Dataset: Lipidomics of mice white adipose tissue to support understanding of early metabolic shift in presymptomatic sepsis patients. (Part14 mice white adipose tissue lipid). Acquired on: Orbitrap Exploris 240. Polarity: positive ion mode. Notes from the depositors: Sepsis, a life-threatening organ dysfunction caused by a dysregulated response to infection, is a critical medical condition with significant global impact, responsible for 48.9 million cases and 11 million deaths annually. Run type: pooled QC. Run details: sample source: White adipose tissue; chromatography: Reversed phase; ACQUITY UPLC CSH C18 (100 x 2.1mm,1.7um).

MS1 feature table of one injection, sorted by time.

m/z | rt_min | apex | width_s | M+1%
892.298 | 13.38 | 8.2e6 | 5 | 86
964.301 | 13.38 | 3.1e6 | 3 | 96
622.541 | 13.38 | 3.1e6 | 6 | 32
936.269 | 13.38 | 2.6e6 | 4 | 73
1254.190 | 13.38 | 2.1e6 | 16 | -
1116.355 | 13.38 | 2.1e6 | 12 | -
722.528 | 13.38 | 1.4e6 | 17 | -
605.584 | 13.38 | 8.5e5 | 3 | -
848.504 | 13.38 | 7.5e5 | 4 | -
788.473 | 13.38 | 7.5e5 | 6 | -
686.572 | 13.38 | 6.8e5 | 3 | -
950.286 | 13.39 | 1.9e6 | 3 | 78
1222.249 | 13.39 | 1.8e6 | 17 | 110
716.582 | 13.39 | 1.6e6 | 3 | 55
815.213 | 13.39 | 1.3e6 | 3 | -
554.176 | 13.39 | 1.0e6 | 19 | -
806.597 | 13.39 | 1.0e6 | 10 | -
775.574 | 13.39 | 9.5e5 | 6 | -
1078.232 | 13.39 | 8.9e5 | 4 | -
1256.188 | 13.40 | 2.3e6 | 16 | 76
598.541 | 13.40 | 1.4e6 | 3 | -
1159.181 | 13.40 | 8.6e5 | 7 | -
997.342 | 13.40 | 8.0e5 | 8 | -
1086.251 | 13.41 | 7.9e6 | 6 | 95
1162.283 | 13.41 | 6.1e6 | 6 | 92
1050.156 | 13.41 | 4.8e6 | 6 | -
802.632 | 13.41 | 4.7e6 | 5 | 39
1132.275 | 13.41 | 3.9e6 | 6 | 85
1027.179 | 13.41 | 3.3e6 | 5 | 95
1049.150 | 13.41 | 3.2e6 | 6 | -
1067.132 | 13.41 | 3.2e6 | 6 | 60
1179.297 | 13.41 | 2.7e6 | 6 | -
565.567 | 13.41 | 2.6e6 | 6 | 42
638.656 | 13.41 | 1.7e6 | 5 | 46
1238.263 | 13.41 | 1.7e6 | 13 | 78
843.625 | 13.41 | 9.6e5 | 5 | -
1329.210 | 13.41 | 9.3e5 | 16 | 97
709.515 | 13.41 | 8.7e5 | 12 | -
1181.295 | 13.41 | 8.6e5 | 13 | -
853.255 | 13.41 | 6.6e5 | 7 | -
610.625 | 13.41 | 6.1e5 | 6 | -
1051.152 | 13.42 | 5.5e6 | 6 | 69
1065.133 | 13.42 | 2.6e6 | 5 | 101
826.633 | 13.42 | 2.3e6 | 5 | 65
748.621 | 13.42 | 2.2e6 | 5 | 50
937.127 | 13.42 | 1.9e6 | 5 | 88
1209.273 | 13.42 | 1.6e6 | 15 | 87
794.312 | 13.42 | 1.6e6 | 3 | 81
1070.217 | 13.42 | 1.4e6 | 5 | 90
1010.167 | 13.42 | 1.3e6 | 9 | 89
1099.216 | 13.42 | 1.3e6 | 4 | -
608.525 | 13.42 | 1.1e6 | 3 | -
1008.747 | 13.42 | 1.1e6 | 4 | -
467.446 | 13.42 | 9.9e5 | 3 | -
682.278 | 13.42 | 8.9e5 | 3 | -
1143.203 | 13.42 | 8.0e5 | 4 | -
1088.323 | 13.42 | 6.1e5 | 4 | -
662.572 | 13.44 | 4.7e6 | 5 | 48
780.590 | 13.44 | 2.9e6 | 4 | 48
800.268 | 13.44 | 1.9e6 | 4 | -
801.269 | 13.44 | 1.8e6 | 4 | 77
658.541 | 13.44 | 1.3e6 | 7 | -
799.669 | 13.45 | 3.5e6 | 5 | 50
817.193 | 13.45 | 3.2e6 | 3 | -
818.195 | 13.45 | 2.9e6 | 3 | -
702.568 | 13.45 | 1.7e6 | 4 | -
1148.315 | 13.45 | 1.7e6 | 6 | 106
804.593 | 13.45 | 1.2e6 | 5 | -
953.302 | 13.45 | 1.0e6 | 3 | -
1181.191 | 13.45 | 6.6e5 | 5 | -
834.222 | 13.45 | 6.4e5 | 8 | -
1034.380 | 13.46 | 5.3e6 | 3 | 88
1255.282 | 13.46 | 2.7e6 | 20 | -
1270.240 | 13.46 | 1.6e6 | 11 | -
820.193 | 13.46 | 1.3e6 | 3 | -
954.304 | 13.46 | 1.1e6 | 3 | -
670.223 | 13.46 | 1.0e6 | 3 | -
1212.268 | 13.46 | 7.2e5 | 12 | -
972.295 | 13.47 | 1.9e6 | 4 | 37
891.212 | 13.47 | 1.7e6 | 3 | 90
644.562 | 13.47 | 1.6e6 | 4 | 51
708.512 | 13.47 | 1.5e6 | 17 | -
649.517 | 13.47 | 1.2e6 | 3 | -
1024.360 | 13.47 | 1.1e6 | 3 | -
801.161 | 13.47 | 1.0e6 | 3 | -
802.163 | 13.47 | 9.2e5 | 3 | -
627.535 | 13.47 | 8.8e5 | 3 | -
1026.357 | 13.47 | 7.6e5 | 3 | -
628.195 | 13.48 | 1.7e6 | 21 | -
1208.273 | 13.48 | 1.4e6 | 12 | -
728.266 | 13.48 | 1.3e6 | 3 | 73
1268.241 | 13.48 | 1.1e6 | 12 | -
1161.267 | 13.48 | 9.1e5 | 12 | -
1405.208 | 13.48 | 6.1e5 | 11 | 101
832.295 | 13.49 | 1.3e6 | 3 | 70
368.425 | 13.49 | 8.8e5 | 15 | -
904.334 | 13.49 | 7.9e5 | 7 | -
1283.294 | 13.49 | 7.3e5 | 8 | -
906.334 | 13.49 | 5.8e5 | 7 | -
774.636 | 13.50 | 1.7e6 | 6 | 55
